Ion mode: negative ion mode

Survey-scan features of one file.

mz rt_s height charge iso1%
237.101 563 4.5e0 - -
221.147 564 1.2e1 - -
187.987 565 4.1e0 - -
134.895 565 2.1e1 - -
236.102 565 1.9e1 - -
122.899 565 1.0e1 - -
129.873 565 7.1e0 - -
102.949 567 3.1e1 - -
221.155 567 1.6e1 - -
123.902 567 6.1e0 - -
368.977 568 3.9e1 - -
185.857 568 4.1e0 - -
125.928 568 2.0e1 - -
293.177 568 1.8e1 - -
170.833 568 6.1e0 - -
105.932 569 3.0e0 - -
199.856 569 8.1e0 - -
100.931 570 3.0e1 - -
236.107 570 2.1e1 - -
207.838 570 1.2e1 - -
102.947 572 2.4e1 - -
117.928 572 2.3e1 - -
209.839 572 5.1e0 - -
125.876 573 2.9e1 - -
135.902 573 1.1e1 - -
186.893 573 4.1e0 - -
122.895 573 9.1e0 - -
127.870 574 2.7e1 - -
141.871 574 1.2e1 - -
174.836 574 6.1e0 - -
153.872 574 5.1e0 - -
134.898 575 1.7e1 - -
187.849 575 1.2e1 - -
188.852 575 5.1e0 - -
262.860 576 1.0e1 - -
113.927 576 7.1e0 - -
146.942 576 1.5e1 - -
160.848 576 1.4e1 - -
172.833 576 8.1e0 - -
122.896 577 9.1e0 - -
395.249 578 5.1e0 - -
173.874 578 1.9e1 - -
145.939 578 1.1e1 - -
208.824 578 6.4e0 - -
128.924 578 6.1e0 - -
159.868 578 6.1e0 - -
125.877 579 3.9e1 - -
378.774 579 7.1e0 - -
118.993 580 8.1e0 - -
102.950 580 3.2e1 - -
162.844 580 1.7e1 - -
162.983 581 1.2e1 - -
171.902 581 3.0e0 - -
101.933 581 9.8e0 - -
125.874 583 3.1e1 - -
160.844 583 1.7e1 - -
114.935 583 1.5e1 - -
177.849 583 8.1e0 - -
151.882 583 4.1e0 - -
175.874 583 7.1e0 - -
119.909 583 3.3e0 - -
125.928 584 1.5e1 - -
227.804 584 4.1e0 - -
118.925 585 1.4e1 - -
129.871 585 9.1e0 - -
213.867 585 4.1e0 - -
100.934 586 3.0e1 - -
103.921 586 1.6e1 - -
178.979 586 1.2e1 - -
123.905 586 9.8e0 - -
101.938 587 9.1e0 - -
162.981 588 1.1e1 - -
137.902 588 3.0e0 - -
134.893 589 2.6e1 - -
127.868 589 1.4e1 - -
155.865 590 5.1e0 - -
144.921 590 1.5e1 - -
146.937 591 1.8e1 - -
253.093 591 6.1e0 - -
151.878 592 7.9e0 - -
128.927 592 5.1e0 - -
172.834 592 1.0e1 - -
172.864 592 1.0e1 - -
164.843 592 7.2e0 - -
137.009 593 3.7e1 - -
179.844 593 9.1e0 - -
150.914 593 3.0e0 - -
532.282 593 1.6e1 - -
145.935 594 1.7e1 - -
146.943 594 1.4e1 - -
265.149 594 6.8e0 - -
206.975 595 1.6e1 - -
118.930 595 1.4e1 - -
187.847 595 1.1e1 - -
172.868 596 1.3e1 - -
122.888 596 4.1e0 - -
531.287 596 3.6e1 - -
144.922 596 1.8e1 - -
459.234 596 9.1e0 - -
216.859 596 7.1e0 - -
195.811 597 1.2e1 - -
134.989 597 1.2e1 - -
174.872 597 1.5e1 - -
630.197 597 9.1e0 - -
123.899 597 7.1e0 - -
160.848 598 2.3e1 - -
136.896 598 1.0e1 - -
141.871 598 1.0e1 - -
153.875 598 7.1e0 - -
174.830 598 4.1e0 - -
127.872 599 2.4e1 - -
168.830 599 4.1e0 - -
272.787 599 1.3e1 - -
112.984 599 1.0e1 - -
178.977 599 9.1e0 - -
135.900 600 9.1e0 - -
125.933 600 1.9e1 - -
162.986 600 1.1e1 - -
159.869 601 7.0e0 - -
126.932 601 5.1e0 - -
207.840 602 9.1e0 - -
173.873 602 1.7e1 - -
118.994 603 8.1e0 - -
676.364 603 3.2e1 - -
171.933 603 3.2e0 - -
183.015 604 1.1e1 - -
143.988 604 5.1e0 - -
178.848 604 7.1e0 - -
721.357 605 4.1e1 - -
485.271 605 3.1e1 - -
124.895 605 5.1e0 - -
272.791 605 1.2e1 - -
200.845 605 7.1e0 - -
160.842 606 2.0e1 - -
103.920 606 1.3e1 - -
182.866 607 3.0e0 - -
532.299 607 9.1e0 - -
125.876 608 3.5e1 - -
117.929 609 3.1e1 - -
197.809 609 2.0e1 - -
134.990 609 1.2e1 - -
172.833 609 9.4e0 - -
584.194 609 5.1e0 - -
183.020 610 5.6e0 - -
425.120 610 5.1e0 - -
103.918 611 1.8e1 - -
205.836 611 6.1e0 - -
711.313 611 6.1e0 - -
170.878 611 5.1e0 - -
162.985 612 1.4e1 - -
135.907 612 6.1e0 - -
160.847 612 1.3e1 - -
677.383 612 1.0e1 - -
265.145 612 8.8e0 - -
723.396 612 5.1e0 - -
272.788 613 7.1e0 - -
337.212 613 5.1e0 - -
159.865 613 1.2e1 - -
532.287 614 1.2e1 - -
721.355 615 2.7e1 - -
146.936 615 1.8e1 - -
103.923 615 1.2e1 - -
178.979 615 8.1e0 - -
100.934 616 3.7e1 - -
101.936 616 7.5e0 - -
173.923 616 3.9e0 - -
207.841 617 1.1e1 - -
218.866 617 7.1e0 - -
162.833 617 1.4e1 - -
125.873 618 3.2e1 - -
117.928 618 2.7e1 - -
150.911 619 4.1e0 - -
101.940 619 1.2e1 - -
134.985 619 7.1e0 - -
206.979 620 1.7e1 - -
141.867 620 1.0e1 - -
177.847 620 6.1e0 - -
173.872 622 1.7e1 - -
172.867 622 1.4e1 - -
160.838 622 1.5e1 - -
205.845 622 8.1e0 - -
136.895 623 1.5e1 - -
162.987 623 1.3e1 - -
486.294 623 6.3e0 - -
197.808 624 1.9e1 - -
174.876 624 1.2e1 - -
143.867 624 6.1e0 - -
162.846 624 1.8e1 - -
146.939 624 1.5e1 - -
172.830 624 1.2e1 - -
187.848 624 1.1e1 - -
153.874 624 9.1e0 - -
164.836 624 8.2e0 - -
151.873 624 7.2e0 - -
199.848 625 1.5e1 - -
178.871 625 4.1e0 - -
463.763 625 3.0e0 - -
206.975 625 2.0e1 - -
339.202 625 1.1e1 - -
135.906 625 8.1e0 - -
